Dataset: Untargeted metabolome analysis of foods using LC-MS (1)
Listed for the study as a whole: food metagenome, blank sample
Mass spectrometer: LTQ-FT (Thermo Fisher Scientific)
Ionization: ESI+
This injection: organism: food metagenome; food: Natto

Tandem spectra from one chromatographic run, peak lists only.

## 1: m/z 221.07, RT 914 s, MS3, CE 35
  mz=101.085 | y=242
  mz=120.042 | y=399
  mz=157.905 | y=48
  mz=160.035 | y=84
  mz=176.034 | y=185
  mz=176.964 | y=999
  mz=186.132 | y=65
  mz=203.154 | y=144

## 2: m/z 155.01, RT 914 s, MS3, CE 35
  mz=70.089 | y=69
  mz=127.017 | y=999

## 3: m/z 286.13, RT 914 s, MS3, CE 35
  mz=99.187 | y=123
  mz=139.039 | y=57
  mz=156.050 | y=71
  mz=169.049 | y=52
  mz=171.098 | y=81
  mz=173.098 | y=242
  mz=185.048 | y=666
  mz=188.930 | y=77
  mz=192.231 | y=123
  mz=201.127 | y=830
  mz=211.091 | y=162
  mz=215.194 | y=194
  mz=217.149 | y=147
  mz=240.434 | y=105
  mz=256.963 | y=76
  mz=258.202 | y=118
  mz=268.073 | y=999
  mz=269.136 | y=520

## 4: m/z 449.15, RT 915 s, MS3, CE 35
  mz=205.025 | y=50
  mz=302.232 | y=64
  mz=320.306 | y=46
  mz=330.194 | y=143
  mz=403.233 | y=330
  mz=412.970 | y=44
  mz=431.258 | y=999

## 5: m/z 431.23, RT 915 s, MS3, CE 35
  mz=190.100 | y=103
  mz=199.179 | y=325
  mz=231.266 | y=74
  mz=242.397 | y=58
  mz=245.134 | y=53
  mz=256.164 | y=719
  mz=259.267 | y=95
  mz=284.180 | y=999
  mz=302.040 | y=451
  mz=315.684 | y=70
  mz=344.358 | y=120
  mz=356.402 | y=76
  mz=385.055 | y=62
  mz=386.156 | y=171
  mz=387.313 | y=43
  mz=403.045 | y=454
  mz=413.152 | y=457

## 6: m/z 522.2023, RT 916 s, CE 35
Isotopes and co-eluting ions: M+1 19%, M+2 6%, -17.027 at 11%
  mz=162.975 | y=54
  mz=324.849 | y=409
  mz=343.058 | y=83
  mz=373.228 | y=87
  mz=485.151 | y=49
  mz=486.327 | y=197
  mz=486.935 | y=999
  mz=503.349 | y=105
  mz=504.188 | y=234
  mz=504.856 | y=962

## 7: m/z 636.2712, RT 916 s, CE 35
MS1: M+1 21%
  mz=244.169 | y=148
  mz=245.123 | y=113
  mz=324.852 | y=999
  mz=342.409 | y=85
  mz=343.057 | y=48
  mz=358.260 | y=64
  mz=359.174 | y=56
  mz=481.378 | y=50
  mz=486.251 | y=49
  mz=486.909 | y=512
  mz=533.362 | y=62
  mz=617.344 | y=115
  mz=618.452 | y=191
  mz=626.983 | y=53

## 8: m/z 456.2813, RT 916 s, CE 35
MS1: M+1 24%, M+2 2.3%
  mz=244.074 | y=999
  mz=245.081 | y=192

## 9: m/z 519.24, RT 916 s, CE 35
  mz=246.072 | y=47
  mz=370.117 | y=229
  mz=371.230 | y=125
  mz=372.115 | y=45
  mz=388.151 | y=150
  mz=409.928 | y=166
  mz=455.223 | y=60
  mz=456.136 | y=392
  mz=466.266 | y=45
  mz=474.339 | y=79
  mz=483.301 | y=613
  mz=484.207 | y=582
  mz=500.676 | y=180
  mz=501.293 | y=999
  mz=502.288 | y=321

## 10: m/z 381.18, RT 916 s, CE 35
  mz=221.064 | y=150
  mz=249.002 | y=999
  mz=363.232 | y=98

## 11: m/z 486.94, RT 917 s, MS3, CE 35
  mz=272.380 | y=133
  mz=321.263 | y=171
  mz=324.974 | y=999

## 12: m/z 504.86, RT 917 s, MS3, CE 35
  mz=171.127 | y=77
  mz=198.164 | y=65
  mz=230.993 | y=280
  mz=249.055 | y=61
  mz=259.754 | y=187
  mz=271.140 | y=61
  mz=284.374 | y=46
  mz=295.284 | y=104
  mz=299.151 | y=172
  mz=329.146 | y=96
  mz=331.930 | y=58
  mz=348.072 | y=161
  mz=391.259 | y=245
  mz=395.555 | y=58
  mz=399.395 | y=108
  mz=427.989 | y=111
  mz=438.423 | y=54
  mz=441.070 | y=81
  mz=450.318 | y=109
  mz=457.780 | y=162
  mz=469.094 | y=183
  mz=477.248 | y=54
  mz=486.213 | y=890
  mz=487.189 | y=999
  mz=487.992 | y=94

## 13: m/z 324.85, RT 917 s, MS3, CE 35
  mz=162.950 | y=999
  mz=287.406 | y=120

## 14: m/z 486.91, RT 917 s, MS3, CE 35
  mz=162.915 | y=799
  mz=271.132 | y=604
  mz=324.986 | y=999
  mz=445.579 | y=531

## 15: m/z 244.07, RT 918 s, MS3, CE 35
  mz=130.017 | y=122
  mz=147.016 | y=999
  mz=226.146 | y=110
  mz=227.046 | y=967

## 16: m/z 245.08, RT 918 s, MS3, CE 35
  mz=130.085 | y=54
  mz=147.055 | y=596
  mz=148.045 | y=519
  mz=199.046 | y=41
  mz=227.025 | y=251
  mz=228.052 | y=999

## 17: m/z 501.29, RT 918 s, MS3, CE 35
  mz=246.209 | y=49
  mz=352.357 | y=85
  mz=370.131 | y=317
  mz=410.008 | y=160
  mz=438.240 | y=56
  mz=455.158 | y=55
  mz=456.226 | y=225
  mz=465.269 | y=47
  mz=466.322 | y=117
  mz=483.310 | y=999
  mz=484.255 | y=906
  mz=491.853 | y=41

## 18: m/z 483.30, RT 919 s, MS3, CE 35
  mz=342.210 | y=157
  mz=352.171 | y=88
  mz=370.066 | y=999
  mz=417.156 | y=46
  mz=420.381 | y=51
  mz=438.319 | y=539
  mz=453.094 | y=54
  mz=455.328 | y=304
  mz=465.344 | y=132
  mz=466.315 | y=285

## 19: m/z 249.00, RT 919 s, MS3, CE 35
  mz=221.084 | y=999

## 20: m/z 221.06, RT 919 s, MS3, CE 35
  mz=101.065 | y=237
  mz=116.724 | y=44
  mz=120.064 | y=729
  mz=131.931 | y=182
  mz=158.163 | y=58
  mz=159.884 | y=163
  mz=176.197 | y=999
  mz=177.109 | y=957
  mz=203.126 | y=575

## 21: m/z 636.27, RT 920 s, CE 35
  mz=244.162 | y=331
  mz=245.227 | y=187
  mz=288.322 | y=41
  mz=289.009 | y=67
  mz=325.093 | y=999
  mz=341.187 | y=50
  mz=343.174 | y=83
  mz=358.225 | y=180
  mz=359.274 | y=155
  mz=391.156 | y=42
  mz=392.138 | y=41
  mz=486.477 | y=131
  mz=487.078 | y=537
  mz=498.113 | y=41
  mz=499.186 | y=40
  mz=504.388 | y=41
  mz=505.059 | y=63
  mz=516.296 | y=52
  mz=517.305 | y=66
  mz=533.215 | y=80
  mz=581.439 | y=43
  mz=599.355 | y=83
  mz=600.337 | y=49
  mz=617.312 | y=223
  mz=618.301 | y=322
  mz=619.572 | y=83
  mz=627.119 | y=41

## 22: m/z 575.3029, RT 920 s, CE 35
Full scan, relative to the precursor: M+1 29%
  mz=217.099 | y=69
  mz=234.162 | y=66
  mz=313.088 | y=64
  mz=330.048 | y=41
  mz=331.239 | y=221
  mz=332.245 | y=50
  mz=342.312 | y=72
  mz=349.190 | y=387
  mz=350.247 | y=53
  mz=425.210 | y=71
  mz=443.233 | y=819
  mz=444.257 | y=194
  mz=539.288 | y=42
  mz=540.349 | y=63
  mz=557.358 | y=999
  mz=558.276 | y=442
  mz=559.335 | y=61

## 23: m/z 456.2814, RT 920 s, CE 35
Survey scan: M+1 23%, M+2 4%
  mz=244.136 | y=999
  mz=245.186 | y=102

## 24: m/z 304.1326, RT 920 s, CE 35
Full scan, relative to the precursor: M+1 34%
  mz=127.005 | y=223
  mz=150.050 | y=91
  mz=154.931 | y=999
  mz=175.005 | y=126
  mz=215.024 | y=146
  mz=229.176 | y=40
  mz=247.067 | y=80
  mz=257.938 | y=83
  mz=268.081 | y=74
  mz=286.149 | y=287
  mz=287.233 | y=164

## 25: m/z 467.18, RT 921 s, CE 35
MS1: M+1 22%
  mz=205.117 | y=59
  mz=217.174 | y=40
  mz=263.012 | y=64
  mz=302.154 | y=107
  mz=320.195 | y=483
  mz=364.186 | y=51
  mz=403.164 | y=169
  mz=421.239 | y=41
  mz=431.237 | y=427
  mz=449.152 | y=999
  mz=457.676 | y=52

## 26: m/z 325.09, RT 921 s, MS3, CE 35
  mz=144.924 | y=281
  mz=162.744 | y=999
  mz=216.843 | y=124
  mz=240.188 | y=83
  mz=270.870 | y=103
  mz=275.398 | y=349
  mz=288.678 | y=186
  mz=289.331 | y=124
  mz=308.155 | y=107

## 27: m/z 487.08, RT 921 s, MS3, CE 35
  mz=144.480 | y=156
  mz=189.947 | y=272
  mz=205.762 | y=471
  mz=215.672 | y=314
  mz=270.945 | y=822
  mz=289.102 | y=999
  mz=325.084 | y=435
  mz=456.307 | y=272

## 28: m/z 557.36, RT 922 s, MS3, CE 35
  mz=285.219 | y=47
  mz=313.183 | y=46
  mz=314.047 | y=45
  mz=331.134 | y=999
  mz=443.217 | y=44
  mz=444.380 | y=65
  mz=539.406 | y=117
  mz=540.334 | y=182

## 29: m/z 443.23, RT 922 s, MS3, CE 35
  mz=199.035 | y=128
  mz=217.098 | y=999
  mz=226.996 | y=281
  mz=330.181 | y=278
  mz=342.142 | y=368
  mz=397.262 | y=46
  mz=415.272 | y=100
  mz=425.243 | y=254

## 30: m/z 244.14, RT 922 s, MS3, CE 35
  mz=130.093 | y=138
  mz=147.009 | y=999
  mz=209.099 | y=43
  mz=226.029 | y=79
  mz=227.184 | y=959
